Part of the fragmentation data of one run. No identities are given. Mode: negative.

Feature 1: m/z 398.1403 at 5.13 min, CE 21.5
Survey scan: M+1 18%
moz = [99.9244,100.9322,115.9194,116.9270,144.9223,163.0326,164.0358,353.1426]
intensity = [598,196,372,32,418,84,36,999]

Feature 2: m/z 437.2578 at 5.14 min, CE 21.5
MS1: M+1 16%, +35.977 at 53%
moz = [143.0250,152.9851,163.0330,283.2641,437.2580]
intensity = [17,97,25,181,999]

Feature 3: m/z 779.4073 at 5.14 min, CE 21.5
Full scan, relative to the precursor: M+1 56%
moz = [61.9524,101.0593,112.9841,115.9191,137.8480,149.0398,158.9746,163.0332,165.9784,199.1702,236.0784,242.0815,402.9252,425.1652,607.3345,645.9376,773.8727]
intensity = [302,697,291,498,298,287,999,777,311,416,281,302,312,660,664,303,298]

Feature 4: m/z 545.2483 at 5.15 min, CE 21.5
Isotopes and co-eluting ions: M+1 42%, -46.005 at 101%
moz = [163.0323,499.2427]
intensity = [137,999]

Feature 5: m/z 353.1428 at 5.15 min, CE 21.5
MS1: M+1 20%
moz = [99.9242,100.9322,115.9193,116.9273,309.1532,333.0993,335.1305,349.1128,353.1428]
intensity = [30,13,25,99,14,5,13,7,999]

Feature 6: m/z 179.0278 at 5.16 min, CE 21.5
moz = [57.9738,61.0903,70.8784,84.9892,115.9196,131.0604,134.8741,134.9868,145.0397,146.0478,150.9535,162.0251,162.8880,179.0276]
intensity = [10,12,60,26,14,12,101,83,47,118,20,67,15,999]

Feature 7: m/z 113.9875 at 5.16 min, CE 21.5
moz = [68.9943,69.9976,97.9299,113.9877]
intensity = [999,822,733,199]

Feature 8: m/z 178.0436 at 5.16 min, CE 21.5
moz = [116.9196,134.8737,134.9866,145.0394,146.0141,146.0474,150.9526,161.8878,162.0248,178.0435]
intensity = [37,123,71,36,24,74,29,29,578,999]

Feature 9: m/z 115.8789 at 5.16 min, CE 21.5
moz = [99.9243,115.8802]
intensity = [999,54]

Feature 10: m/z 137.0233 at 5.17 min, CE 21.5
moz = [70.8858,93.0331,95.0775,108.0199,137.0232]
intensity = [331,999,57,78,906]

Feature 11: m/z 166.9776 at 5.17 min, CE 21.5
moz = [57.9745,135.0091,166.9813]
intensity = [7,10,999]

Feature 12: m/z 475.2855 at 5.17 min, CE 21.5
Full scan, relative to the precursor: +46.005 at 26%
moz = [72.0477,123.0206,163.0327,315.0266,457.2736,460.2593,475.2857]
intensity = [16,15,65,14,20,71,999]

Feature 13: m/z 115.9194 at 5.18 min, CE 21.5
moz = [99.9244,115.9194]
intensity = [102,999]

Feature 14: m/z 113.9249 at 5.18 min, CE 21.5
moz = [68.9942,69.9976,97.9299,113.9249]
intensity = [145,133,115,999]

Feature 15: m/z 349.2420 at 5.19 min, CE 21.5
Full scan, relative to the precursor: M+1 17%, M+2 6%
moz = [55.0275,70.1578,70.1621,156.9282,349.2419]
intensity = [5,16,37,6,999]

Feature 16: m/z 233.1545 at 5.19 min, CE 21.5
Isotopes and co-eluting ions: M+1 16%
moz = [67.0299,83.0486,188.9417,233.1543]
intensity = [7,11,12,999]

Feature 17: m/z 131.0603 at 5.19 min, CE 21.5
moz = [87.0439,98.9379,99.9243,113.9249,131.0604]
intensity = [110,36,307,953,999]

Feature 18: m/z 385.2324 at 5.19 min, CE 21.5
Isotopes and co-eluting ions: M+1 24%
moz = [109.0294,135.9249,147.0551,162.0250,163.0326,237.8125,258.0309,329.8705,357.2374,385.2323]
intensity = [17,21,42,37,371,20,17,17,236,999]

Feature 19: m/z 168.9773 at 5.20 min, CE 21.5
moz = [97.0648,125.0592,125.0959,168.9774]
intensity = [29,55,323,999]

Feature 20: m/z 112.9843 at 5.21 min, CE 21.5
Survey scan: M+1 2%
moz = [68.9943,112.9843]
intensity = [999,84]

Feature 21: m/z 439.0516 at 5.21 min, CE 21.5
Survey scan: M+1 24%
moz = [68.9943,112.9843,152.9861,162.0251,163.0340,279.8554,283.2655,284.2674,325.0587]
intensity = [79,811,29,32,34,29,32,71,999]

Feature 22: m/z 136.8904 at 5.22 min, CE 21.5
moz = [93.0331,103.1130,136.8905]
intensity = [257,15,999]

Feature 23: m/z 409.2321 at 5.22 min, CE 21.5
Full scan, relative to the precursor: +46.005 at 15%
moz = [152.9950,163.0325,409.2335]
intensity = [23,999,61]

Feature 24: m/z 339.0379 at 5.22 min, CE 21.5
moz = [62.0701,76.9466,113.1400,163.0322,163.1123,176.0041,177.0123,248.8260,321.2068,329.7679,339.0382]
intensity = [24,25,29,31,86,299,186,207,108,31,999]

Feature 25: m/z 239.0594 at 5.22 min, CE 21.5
moz = [106.1115,154.0628,194.1684,195.1386,223.0281]
intensity = [44,90,36,480,999]

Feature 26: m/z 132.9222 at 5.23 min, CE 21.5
moz = [100.9322,115.9194,116.9196,132.9222]
intensity = [105,999,55,196]

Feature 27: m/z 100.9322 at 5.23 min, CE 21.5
moz = [99.9243,100.8992,100.9246,100.9321]
intensity = [213,7,164,999]

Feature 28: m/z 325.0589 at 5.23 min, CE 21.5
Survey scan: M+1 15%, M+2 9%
moz = [161.0168,162.0247,163.0325,325.0589]
intensity = [11,313,155,999]

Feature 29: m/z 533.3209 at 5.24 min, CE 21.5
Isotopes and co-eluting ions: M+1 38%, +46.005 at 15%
moz = [68.9824,163.0325,533.3242]
intensity = [125,999,68]

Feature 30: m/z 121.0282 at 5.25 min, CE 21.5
moz = [94.0282,121.0282]
intensity = [35,999]

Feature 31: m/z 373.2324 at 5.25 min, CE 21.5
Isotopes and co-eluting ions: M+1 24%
moz = [147.0549,162.0253,163.0326,209.0637,305.1844,321.7481,341.7248,345.2379,356.1966,373.2320]
intensity = [46,47,397,47,19,20,23,186,19,999]

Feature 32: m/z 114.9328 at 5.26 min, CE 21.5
moz = [68.9942,97.9299,99.9244,114.9328]
intensity = [65,104,999,999]

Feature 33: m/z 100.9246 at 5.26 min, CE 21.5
moz = [99.9244,100.9246,100.9321,100.9650]
intensity = [250,181,999,8]

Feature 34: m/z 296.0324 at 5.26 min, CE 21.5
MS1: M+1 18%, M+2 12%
moz = [70.0118,73.9610,78.9228,91.9493,195.1380,274.0477,277.2181,296.0322]
intensity = [65,7,6,6,13,7,15,999]

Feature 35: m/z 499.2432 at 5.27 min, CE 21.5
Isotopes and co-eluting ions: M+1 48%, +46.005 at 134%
moz = [71.0170,112.9840,163.0326,221.8781,279.8609,323.1224,338.9577,428.7322,433.2493,499.2427]
intensity = [44,34,135,8,8,23,8,8,9,999]

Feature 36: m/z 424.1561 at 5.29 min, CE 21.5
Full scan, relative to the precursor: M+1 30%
moz = [99.9244,100.9322,115.9194,116.9274,144.9223,163.0326,261.9517,379.1584]
intensity = [754,183,427,46,401,57,25,999]

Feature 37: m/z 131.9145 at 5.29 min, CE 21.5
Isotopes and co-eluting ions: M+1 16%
moz = [99.9243,100.9322,115.9194]
intensity = [63,68,999]

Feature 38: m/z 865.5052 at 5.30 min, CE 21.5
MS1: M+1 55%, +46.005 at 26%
moz = [60.0881,91.0757,115.9195,147.0548,158.9746,163.0325,165.9773,189.2306,278.8763,305.2131,409.0563,410.7783,467.2381,541.2747,847.4937,865.5043]
intensity = [24,24,59,56,109,901,39,26,27,61,28,28,33,36,101,999]

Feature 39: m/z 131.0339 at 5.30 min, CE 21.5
moz = [85.0644,87.0436,98.9378,99.9243,113.9249,131.0338]
intensity = [51,104,67,213,999,48]

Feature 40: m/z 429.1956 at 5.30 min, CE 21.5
moz = [53.9522,99.0070,99.9244,100.9253,100.9320,115.9194,172.9539,222.9266,371.1527,384.9917,415.4997,429.1956]
intensity = [56,117,192,111,329,999,215,68,98,120,73,349]

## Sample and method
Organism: Solanum lycopersicum
MS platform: Thermo Q Exactive Plus Orbitrap
Method: C30 reversed phase, negative mode
Extract: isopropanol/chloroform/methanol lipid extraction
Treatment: control (no waterlogging)
Material: roots
Strain: Moneymaker
This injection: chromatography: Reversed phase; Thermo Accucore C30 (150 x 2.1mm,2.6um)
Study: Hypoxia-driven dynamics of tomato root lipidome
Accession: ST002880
